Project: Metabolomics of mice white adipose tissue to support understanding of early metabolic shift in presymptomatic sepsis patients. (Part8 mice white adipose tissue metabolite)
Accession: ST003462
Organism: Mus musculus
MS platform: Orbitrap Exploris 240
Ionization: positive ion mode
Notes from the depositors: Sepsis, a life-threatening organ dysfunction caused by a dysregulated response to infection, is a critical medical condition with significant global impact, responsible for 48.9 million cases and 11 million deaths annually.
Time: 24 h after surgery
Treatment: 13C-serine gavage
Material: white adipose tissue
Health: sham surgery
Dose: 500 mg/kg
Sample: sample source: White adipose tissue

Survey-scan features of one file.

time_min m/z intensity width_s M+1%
1.96 375.199 1.6e5 4 -
1.97 145.050 8.9e5 5 8
1.97 180.087 8.9e5 4 9
1.97 411.147 6.2e5 3 22
1.97 85.028 4.3e5 4 6
1.97 163.060 4.0e5 4 8
1.97 233.042 2.2e5 4 8
1.97 195.086 2.1e5 4 -
1.97 127.039 1.8e5 4 -
1.97 295.011 1.2e5 4 -
1.99 272.172 1.8e5 4 -
2.00 205.100 6.8e5 4 8
2.01 118.086 9.6e5 7 -
2.01 231.170 3.7e5 4 -
2.01 130.086 2.2e5 4 -
2.03 317.218 1.2e5 4 18
2.04 388.230 3.5e5 4 16
2.04 264.873 2.5e5 12 8
2.04 263.889 2.0e5 14 -
2.04 150.969 1.6e5 37 -
2.08 144.066 1.1e6 4 6
2.08 232.165 2.3e5 4 8
2.08 102.055 1.4e5 4 -
2.09 189.073 4.4e5 5 8
2.10 190.964 1.3e6 4 6
2.10 162.969 3.1e5 4 -
2.10 144.958 2.9e5 4 6
2.10 308.899 2.2e5 6 10
2.10 208.974 1.4e5 4 -
2.10 234.990 1.3e5 3 -
2.10 307.915 1.2e5 5 -
2.11 233.113 9.2e5 3 9
2.11 347.229 1.1e5 4 -
2.12 264.101 1.4e5 3 -
2.14 73.969 3.3e5 17 -
2.14 119.959 1.6e5 14 -
2.15 86.096 3.0e5 5 8
2.15 161.131 2.2e5 4 -
2.15 257.247 1.7e5 232 22
2.16 88.076 2.4e5 15 -
2.16 203.223 2.0e5 102 -
2.16 176.985 1.6e5 4 -
2.16 230.113 1.2e5 4 -
2.16 83.049 1.0e5 4 -
2.17 189.123 2.7e5 4 -
2.18 118.086 9.5e5 7 -
2.18 96.044 1.8e5 4 -
2.21 219.134 8.7e5 4 9
2.23 141.959 1.6e5 8 -
2.24 112.051 1.2e6 5 4
2.24 308.064 3.7e5 5 10
2.26 118.086 9.1e5 6 -
2.28 88.076 2.1e5 15 -
2.29 186.112 2.5e5 4 10
2.33 249.983 2.4e5 4 -
2.33 102.055 1.7e5 5 -
2.33 211.980 1.2e5 4 -
2.33 353.029 1.1e5 4 -
2.38 114.091 2.4e5 9 -
2.40 274.187 6.5e5 5 11
2.44 118.086 9.7e5 6 -
2.45 85.028 3.3e5 4 -
2.45 145.049 3.3e5 4 8
2.45 73.969 3.0e5 102 -
2.45 205.121 1.1e5 4 -
2.47 114.091 2.6e5 82 -
2.48 118.086 9.0e5 3 -
2.48 161.092 3.9e5 4 5
2.48 362.010 2.5e5 4 15
2.48 260.197 2.4e5 4 13
2.48 179.048 2.0e5 4 -
2.48 374.215 1.2e5 6 -
2.49 85.028 2.6e5 4 -
2.50 113.035 1.2e5 5 -
2.54 219.097 1.1e5 5 15
2.56 118.086 9.7e5 5 -
2.60 89.964 7.8e5 50 -
2.60 84.044 4.7e5 5 5
2.60 218.114 1.5e5 5 12
2.60 200.103 1.3e5 5 -
2.60 201.087 1.1e5 5 -
2.67 86.096 2.4e5 6 6
2.67 172.097 1.3e5 4 -
2.67 154.097 1.2e5 4 -
2.68 116.071 3.1e5 6 7
2.72 260.197 4.4e5 5 11
2.74 118.086 9.1e5 31 -
2.74 229.155 4.6e5 6 11
2.78 269.161 1.9e5 5 12
2.80 309.138 1.4e5 5 19
2.82 124.039 6.6e5 5 6
2.85 135.969 4.3e5 92 -
2.90 112.051 1.5e5 6 -
2.90 324.059 1.3e5 6 9
2.93 192.159 1.7e5 5 9
2.95 215.648 2.0e5 7 19
3.04 247.129 6.5e5 5 11
3.08 189.123 1.1e6 5 9
3.09 72.081 1.9e5 7 -
3.10 204.087 2.2e5 5 9
3.14 462.825 1.2e5 78 -
3.17 212.113 1.8e5 5 9
3.17 163.060 1.3e5 5 -
3.23 324.059 1.4e5 5 11
3.26 306.159 2.0e5 5 12
3.27 88.076 2.2e5 52 -
3.29 191.103 1.8e5 4 -
3.33 139.050 6.7e5 5 8
3.34 266.075 2.6e5 6 9
3.34 278.117 2.4e5 5 10
3.35 118.086 9.3e5 29 -
3.37 251.106 1.9e5 6 -
3.42 290.135 1.3e5 5 22
3.47 389.214 2.1e5 5 17
3.49 246.145 2.2e5 6 12
3.53 152.057 7.2e5 5 6
3.54 175.108 2.7e5 5 9
3.54 72.081 1.3e5 8 -
3.57 107.070 4.9e5 5 4
3.57 89.060 2.8e5 6 -
3.57 124.097 1.2e5 5 -
3.62 263.889 2.7e5 91 -
3.62 282.883 1.3e5 90 -
3.63 79.956 1.1e5 75 -
3.64 145.134 3.1e5 8 10
3.68 89.964 8.0e5 103 -
3.68 136.062 7.7e5 5 6
3.68 176.972 2.2e5 151 -
3.69 118.086 8.8e5 10 -
3.69 264.873 3.3e5 91 6
3.71 88.076 2.4e5 29 -
3.71 177.956 1.6e5 123 -
3.71 484.828 1.1e5 78 -
3.75 186.058 5.9e5 7 9
3.77 246.145 2.8e5 5 12
3.77 86.096 2.2e5 4 -
3.78 87.044 2.3e5 5 -
3.82 119.959 1.4e5 94 -
3.83 232.027 3.0e5 5 9
3.83 69.070 1.9e5 6 -
3.84 99.080 4.4e5 5 5
3.84 87.100 2.5e5 4 -
3.84 114.055 1.2e5 9 -
3.87 118.086 9.4e5 4 -
3.87 117.110 2.9e5 6 5
3.94 232.129 1.2e5 5 -
3.95 114.091 2.2e5 16 -
3.98 118.086 1.0e6 7 -
3.99 375.235 5.6e5 7 16
4.03 242.089 6.9e5 6 7
4.03 189.123 3.6e5 5 9
4.03 477.391 2.6e5 4 -
4.03 478.398 1.6e5 3 -
4.03 337.241 1.4e5 5 14
4.03 164.147 1.3e5 5 -
4.03 383.247 1.2e5 4 18
4.03 618.548 1.1e5 3 26
4.03 382.239 1.1e5 5 -
4.03 532.318 1.0e5 3 62
4.05 118.086 9.5e5 4 -
4.05 97.163 4.9e5 3 -
4.05 119.959 1.3e5 3 -
4.05 241.083 1.0e5 6 -
4.06 140.152 3.3e5 5 -
4.07 94.147 1.7e5 5 -
4.07 260.172 1.4e5 6 -
4.10 118.086 1.2e6 3 -
4.11 150.055 6.9e5 7 8
4.11 168.066 6.5e5 7 9
4.13 86.096 1.1e6 2 -
4.16 384.188 1.2e5 6 20
4.18 345.224 1.2e6 4 16
4.18 162.956 2.3e5 116 -
4.19 232.027 7.6e5 6 7
4.19 87.100 6.8e5 5 -
4.19 447.202 4.5e5 4 43
4.19 317.116 2.2e5 4 17
4.19 578.297 1.6e5 3 29
4.19 363.121 1.5e5 4 -
4.19 362.113 1.4e5 4 -
4.19 317.182 1.3e5 4 -
4.19 763.311 1.2e5 3 63
4.19 502.130 1.1e5 4 48
4.20 277.024 1.3e5 6 -
4.21 221.096 2.6e5 4 13
4.22 237.090 1.4e5 4 -
4.22 367.143 1.3e5 3 -
4.24 88.076 2.3e5 28 -
4.24 232.129 1.4e5 3 -
4.24 143.081 1.4e5 3 -
4.24 261.094 1.1e5 3 -
4.25 219.134 4.7e5 3 11
4.25 119.959 1.9e5 13 -
4.25 118.966 1.8e5 43 -
4.25 215.994 1.2e5 2 -
4.25 254.139 1.2e5 6 -
4.26 118.086 1.0e6 3 -
4.26 268.141 2.3e5 3 14
4.27 335.006 5.8e5 5 -
4.27 81.053 1.3e5 26 -
